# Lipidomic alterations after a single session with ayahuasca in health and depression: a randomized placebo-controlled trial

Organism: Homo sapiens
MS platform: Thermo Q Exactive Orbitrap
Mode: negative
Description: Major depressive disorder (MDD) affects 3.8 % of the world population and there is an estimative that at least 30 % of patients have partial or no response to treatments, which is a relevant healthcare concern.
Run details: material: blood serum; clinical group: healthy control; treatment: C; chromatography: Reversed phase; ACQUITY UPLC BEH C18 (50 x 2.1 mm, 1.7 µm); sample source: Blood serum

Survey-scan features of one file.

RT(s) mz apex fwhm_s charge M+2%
761 343.0369 3.0e5 26 - -
761 481.2211 2.4e5 11 - -
761 247.1186 2.1e5 38 - -
761 214.1895 1.9e5 6 - -
761 425.3633 1.8e5 9 - -
761 204.0264 1.7e5 10 - -
761 381.2047 1.7e5 7 - -
762 321.1554 2.9e5 17 - -
762 195.1027 1.7e5 6 - -
763 203.0925 2.4e5 48 - -
763 418.2154 2.3e5 9 - -
763 281.1746 2.2e5 7 - -
763 257.2396 2.0e5 5 - -
763 269.1029 2.3e5 9 - -
763 153.0227 2.1e5 17 - -
763 323.0905 2.1e5 6 - -
763 337.2051 2.0e5 9 - -
763 281.0368 2.0e5 6 - -
763 508.2393 1.8e5 12 - -
763 467.3739 1.6e5 6 - -
764 445.2076 2.2e5 14 - -
764 253.0846 1.9e5 6 - -
764 129.0305 1.8e5 12 - -
764 377.2181 1.7e5 15 - -
764 492.2446 1.7e5 8 - -
765 670.5736 2.1e5 17 - -
765 483.1734 2.0e5 10 - -
765 145.0870 1.8e5 21 - -
765 469.1576 1.7e5 7 - -
765 594.3130 1.6e5 6 - -
765 339.1213 1.5e5 6 - -
766 217.0138 3.0e5 14 - -
766 473.2782 2.7e5 14 - -
766 203.0297 2.7e5 53 - -
766 321.1110 2.6e5 35 - -
766 385.2597 1.9e5 7 - -
766 126.0924 1.5e5 9 - -
766 287.9943 2.2e5 24 - -
766 203.1287 2.1e5 4 - -
766 419.2649 2.0e5 7 - -
767 309.1111 3.7e5 30 - -
767 531.2814 2.0e5 14 - -
767 277.1292 1.8e5 8 - -
767 552.2660 1.7e5 6 - -
767 409.3320 1.6e5 14 - -
768 438.1980 2.6e5 24 - -
768 473.2387 2.3e5 19 - -
768 307.0954 3.7e5 69 - -
768 418.2150 2.2e5 6 - -
768 186.0312 2.0e5 6 - -
768 315.2538 1.9e5 14 - -
768 381.2046 1.9e5 18 - -
769 311.1268 2.6e5 62 - -
769 561.3270 2.5e5 9 - -
769 297.1704 1.7e5 5 - -
770 397.1619 3.2e5 40 - -
770 335.1266 3.1e5 73 - -
770 392.1562 2.3e5 32 - -
770 220.9809 1.8e5 4 - -
771 360.0167 2.8e5 48 - -
771 353.1734 2.9e5 49 - -
772 424.1795 2.2e5 32 - -
772 425.1950 2.0e5 5 - -
772 341.2064 1.8e5 11 - -
772 357.1321 1.7e5 20 - -
772 369.1684 1.6e5 6 - -
773 536.2714 2.0e5 23 - -
773 355.1761 1.9e5 7 - -
774 396.1461 3.5e5 43 - -
774 395.1836 3.1e5 45 - -
774 279.1004 2.9e5 54 - -
774 230.9147 2.9e5 15 - -
774 255.0876 2.8e5 50 - -
774 361.9891 2.1e5 9 - -
774 253.1075 2.1e5 11 - -
774 337.1059 2.0e5 8 - -
774 421.1636 1.9e5 8 - -
774 461.2763 1.5e5 5 - -
774 381.1684 3.2e5 61 - -
774 419.2285 2.7e5 10 - -
774 439.2104 2.1e5 13 - -
774 130.9921 2.1e5 11 - -
774 401.2542 1.7e5 4 - -
774 510.2548 1.6e5 4 - -
775 351.1215 3.5e5 82 - -
775 295.0954 3.3e5 54 - -
775 473.2820 2.9e5 9 - -
775 509.2522 2.3e5 24 - -
775 323.0902 2.3e5 9 - -
775 453.1901 1.9e5 12 - -
775 357.1561 1.8e5 6 - -
775 256.2001 1.7e5 6 - -
776 159.9755 2.9e5 63 - -
776 286.9690 2.5e5 19 - -
776 206.9745 4.2e5 14 - -
776 411.1790 3.4e5 63 - -
776 293.0799 2.7e5 45 - -
776 339.1578 2.6e5 33 - -
776 325.1058 2.2e5 23 - -
776 283.2283 2.1e5 4 - -
776 339.1214 2.1e5 12 - -
776 459.3267 1.8e5 6 - -
776 425.2762 1.7e5 5 - -
776 275.1136 1.7e5 3 - -
777 383.1432 4.1e5 33 - -
777 410.1623 3.7e5 37 - -
777 151.0400 3.3e5 115 - -
777 179.9555 3.1e5 14 - -
777 325.1421 2.8e5 56 - -
777 478.2295 2.6e5 40 - -
777 380.1569 2.4e5 11 - -
777 277.9362 2.4e5 26 - -
777 253.0848 2.1e5 11 - -
777 367.1342 2.0e5 4 - -
777 125.0971 2.0e5 35 - -
777 328.1685 1.6e5 4 - -
778 349.1420 3.4e5 84 - -
778 241.0718 3.3e5 40 - -
778 323.1266 2.6e5 30 - -
778 128.0353 1.4e5 7 - -
779 451.2105 3.8e5 42 - -
779 397.1997 2.9e5 27 - -
779 423.1792 3.8e5 27 - -
779 519.1489 2.9e5 61 - -
779 157.9081 2.2e5 11 - -
779 206.9945 1.9e5 4 - -
780 222.9519 4.2e5 34 - -
780 355.1527 2.5e5 46 - -
780 146.8667 2.4e5 14 - -
780 334.9704 2.2e5 27 - -
780 381.1320 1.9e5 11 - -
780 250.9171 1.9e5 6 - -
780 126.9050 1.9e5 5 - -
780 293.1161 1.7e5 9 - -
780 153.0226 1.6e5 8 - -
781 341.1370 4.2e5 40 - -
781 367.1526 4.1e5 98 - -
781 369.1277 4.0e5 62 - -
781 173.8856 3.5e5 16 - -
781 155.9111 2.6e5 12 - -
781 525.2473 1.6e5 6 - -
781 517.3003 1.6e5 8 - -
781 122.0329 1.6e5 11 - -
781 329.1968 1.5e5 10 - -
781 449.1944 1.5e5 5 - -
781 467.2051 2.6e5 29 - -
781 200.9046 2.4e5 11 - -
781 395.1660 1.9e5 12 - -
781 422.2044 1.8e5 6 - -
781 356.1715 1.8e5 4 - -
781 233.1029 1.8e5 17 - -
781 411.1615 1.8e5 5 - -
781 335.2357 1.8e5 8 - -
781 329.1520 1.4e5 5 - -
782 498.1706 2.1e5 4 - -
782 387.1661 2.1e5 13 - -
782 363.1216 1.9e5 16 - -
782 214.1086 1.7e5 5 - -
783 485.3066 4.1e5 32 - -
783 484.3121 3.4e5 30 - -
783 337.1422 3.2e5 65 - -
783 175.0012 2.3e5 11 - -
783 395.1475 1.8e5 6 - -
784 144.8696 2.3e5 10 - -
784 323.2207 2.1e5 8 - -
784 494.2242 2.8e5 38 - -
784 397.3320 2.5e5 4 - -
785 197.9302 3.5e5 29 - -
785 100.9336 3.4e5 92 - -
785 131.0713 1.9e5 29 - -
786 489.2477 2.8e5 27 - -
786 453.2260 2.1e5 14 - -
786 341.2228 2.0e5 14 - -
786 329.2332 1.9e5 7 - -
786 455.2056 1.7e5 7 - -
786 487.2551 1.4e5 6 - -
786 591.2793 4.5e5 24 1 -
786 323.0211 3.4e5 22 - -
786 413.2202 3.0e5 21 - -
786 271.1552 2.5e5 13 - -
786 261.0981 1.7e5 7 - -
787 380.0326 4.6e5 11 - -
787 173.0041 4.5e5 23 - -
787 618.2985 3.9e5 11 1 -
787 187.0612 3.1e5 52 - -
787 511.3303 2.4e5 26 - -
787 437.1948 2.3e5 22 - -
787 491.2459 2.2e5 17 - -
787 377.1371 1.6e5 6 - -
788 130.9921 3.7e5 9 - -
788 259.0823 2.7e5 27 - -
788 392.1562 2.0e5 5 - -
788 425.0535 1.9e5 8 - -
788 200.1737 1.9e5 5 - -
788 457.2808 1.7e5 6 - -
788 243.1963 1.6e5 10 - -
788 445.2575 2.2e5 11 - -
788 357.1557 1.9e5 10 - -
788 311.2227 1.5e5 9 - -
789 204.9937 4.3e5 24 - -
789 479.3223 2.4e5 12 - -
790 338.9370 2.7e5 10 - -
790 269.1759 2.4e5 4 - -
790 247.1185 1.8e5 11 - -
790 351.1576 1.6e5 4 - -
791 125.0431 3.7e5 21 - -
791 383.2799 2.4e5 3 - -
791 229.0714 2.1e5 17 - -
791 201.1497 1.8e5 6 - -
791 441.9423 3.8e5 14 - -
791 416.9202 3.6e5 14 - -
791 169.0506 3.4e5 24 - -
791 225.9945 3.2e5 16 - -
791 243.0872 2.9e5 16 - -
791 112.0768 2.5e5 50 - -
791 355.1762 2.2e5 11 - -
791 141.0243 2.1e5 12 - -
791 461.2393 1.9e5 12 - -
791 341.1603 1.9e5 7 - -
791 443.2286 1.8e5 5 - -
791 253.1078 1.7e5 7 - -
792 444.9847 4.1e5 12 - -
792 365.9559 2.8e5 14 - -
792 213.1134 2.6e5 8 - -
792 361.0421 2.4e5 6 - -
792 101.0608 2.2e5 34 - -
792 145.0869 2.0e5 24 - -
792 561.2881 1.8e5 9 - -
792 321.1556 1.5e5 8 - -
793 496.9264 2.7e5 14 - -
793 536.2711 2.5e5 6 - -
793 340.9342 2.2e5 9 - -
793 255.0488 2.2e5 7 - -
793 345.2283 2.1e5 11 - -
793 258.0231 1.9e5 6 - -
793 406.2888 1.8e5 6 - -
793 206.9945 1.6e5 13 - -
793 519.2400 1.5e5 5 - -
794 414.9231 4.4e5 14 - -
794 468.3083 4.0e5 16 - -
794 472.0035 2.8e5 7 - -
794 547.3121 2.5e5 4 - -
794 141.0532 2.1e5 19 - -
794 141.0123 4.5e5 11 - -
794 332.9202 4.5e5 19 - -
794 117.0557 4.0e5 21 - -
794 231.0873 3.1e5 25 - -
794 334.9174 2.9e5 24 - -
794 742.5390 2.9e5 18 - -
794 437.0272 2.2e5 6 - -
794 150.0018 2.2e5 9 - -
794 200.1738 1.7e5 6 - -
795 203.0092 2.9e5 15 - -
795 522.9684 2.6e5 13 - -
795 225.0379 2.4e5 8 - -
795 551.3442 2.4e5 6 - -
795 457.2449 2.1e5 9 - -
795 135.0451 2.1e5 30 - -
795 937.8961 1.8e5 11 - -
796 551.0322 4.2e5 11 - -
796 364.9785 3.4e5 10 - -
796 546.0186 3.4e5 20 - -
796 307.9975 2.9e5 12 - -
796 141.0615 2.5e5 20 - -
796 194.9886 2.4e5 9 - -
796 242.0281 2.4e5 7 - -
796 399.2023 2.1e5 10 - -
796 333.1920 1.9e5 8 - -
796 274.9714 3.9e5 9 - -
796 615.3235 3.6e5 22 1 -
796 709.0210 3.3e5 14 - -
796 389.0765 3.1e5 29 - -
796 250.9814 2.6e5 9 - -
797 287.0445 3.9e5 21 - -
797 224.0231 3.5e5 21 - -
797 670.5734 2.6e5 16 - -
797 199.1339 2.3e5 6 - -
797 785.0070 2.3e5 4 - -
797 399.2386 2.3e5 11 - -
797 449.0976 2.2e5 8 - -
797 401.1815 2.2e5 9 - -
797 150.0559 2.1e5 4 - -
797 244.0437 2.1e5 6 - -
797 207.0661 2.0e5 5 - -
798 452.2941 4.4e5 15 - -
798 301.0776 3.6e5 19 - -
798 547.9897 3.4e5 18 - -
798 122.0611 3.0e5 11 - -
798 376.9541 2.9e5 17 - -
798 269.0644 2.2e5 9 - -
798 116.9209 2.1e5 11 - -
798 276.9430 1.9e5 6 - -
798 602.9734 4.5e5 13 - -
798 213.0768 3.6e5 100 - -
798 483.0013 3.3e5 11 - -
798 516.9347 3.2e5 13 - -
798 866.5913 2.9e5 17 - -
798 357.9679 2.3e5 10 - -
798 241.0566 2.1e5 18 - -
798 227.1652 1.9e5 3 - -
799 209.0042 4.4e5 13 - -
799 208.9347 3.9e5 16 - -
799 358.9459 3.9e5 14 - -
799 424.9521 3.8e5 12 - -
799 613.0022 3.6e5 10 - -
799 199.0611 3.2e5 16 - -
799 401.9994 3.1e5 7 - -
799 303.0398 2.8e5 16 - -
799 656.9672 2.6e5 8 - -
799 319.0337 2.4e5 11 - -
799 396.9309 1.9e5 6 - -
799 376.1956 1.6e5 6 - -
799 317.1243 1.6e5 7 - -
800 209.0671 4.0e5 35 - -
800 385.0020 3.9e5 20 - -
800 183.0330 2.9e5 13 - -
800 678.9571 2.8e5 12 - -
800 125.0607 2.7e5 11 - -
800 412.8960 2.4e5 9 - -
800 210.9315 2.3e5 4 - -
800 455.0133 2.2e5 7 - -
800 433.2078 1.8e5 9 - -
800 296.9955 1.7e5 7 - -
801 254.9611 4.3e5 17 - -
801 342.9490 4.2e5 11 - -
801 258.9841 4.0e5 25 - -
801 129.9758 3.2e5 17 - -
801 286.0030 3.1e5 23 - -
801 386.9824 3.0e5 9 - -
801 257.0518 2.8e5 36 - -
801 197.9630 2.8e5 25 - -
801 229.0444 2.2e5 23 - -
801 373.0103 4.5e5 14 - -
801 351.0160 3.9e5 8 - -
801 189.9795 2.7e5 27 - -
801 196.9515 2.4e5 19 - -
801 260.9814 2.3e5 7 - -
801 592.9202 2.2e5 6 - -
801 369.9679 2.0e5 4 - -
801 523.3309 1.9e5 7 - -
801 760.9552 1.7e5 8 - -
802 560.9880 3.1e5 15 - -
802 220.9809 2.6e5 27 - -
802 687.5720 2.5e5 25 - -
802 516.9515 2.4e5 9 - -
802 227.1289 2.4e5 10 - -
802 353.1373 2.1e5 8 - -
802 419.2286 2.0e5 6 - -
802 529.0375 1.8e5 5 - -
802 144.1111 1.7e5 5 - -
802 303.1811 1.6e5 6 - -
803 238.9895 4.5e5 20 - -
803 178.9429 4.1e5 12 - -
803 688.9886 4.0e5 10 - -
803 402.9974 2.9e5 13 - -
803 260.9459 2.8e5 8 - -
803 205.9619 2.8e5 14 - -
804 832.9111 3.1e5 12 - -
804 255.9487 3.1e5 12 - -
804 198.1134 2.6e5 18 - -
804 433.0191 2.5e5 8 - -
804 582.9425 2.3e5 5 - -
804 452.9397 2.3e5 11 - -
804 623.9756 2.2e5 17 - -
804 351.9512 2.2e5 9 - -
804 610.9945 3.6e5 10 - -
804 519.0311 3.4e5 19 - -
804 498.9658 3.2e5 9 - -
804 189.0073 3.1e5 11 - -
804 674.9230 2.7e5 14 - -
804 692.9979 2.5e5 5 - -
804 422.9905 2.0e5 4 - -
804 378.9718 1.9e5 4 - -
804 141.0616 1.9e5 12 - -
804 232.9788 1.6e5 4 - -
805 416.9735 4.5e5 12 - -
805 462.9690 4.3e5 5 - -
805 361.9895 3.5e5 17 - -
805 336.9664 3.4e5 19 - -
805 580.9691 3.2e5 11 - -
805 352.9778 2.9e5 7 - -
805 750.9084 2.8e5 9 - -
805 617.9584 2.4e5 5 - -
805 226.1450 2.1e5 7 - -
805 234.1579 1.7e5 5 - -
805 359.0843 1.7e5 4 - -
806 738.9587 4.6e5 7 - -
806 518.9653 4.4e5 14 - -
806 524.0228 4.3e5 12 - -
806 492.9611 3.5e5 15 - -
806 584.9913 3.1e5 9 - -
806 367.0290 2.5e5 20 - -
806 412.9502 2.1e5 6 - -
806 510.9671 1.7e5 7 - -
806 552.9702 4.4e5 6 - -
806 754.9366 4.4e5 12 - -
806 309.0317 4.3e5 24 - -
806 509.0050 3.8e5 7 - -
806 510.9179 3.3e5 5 - -
806 276.9313 3.1e5 8 - -
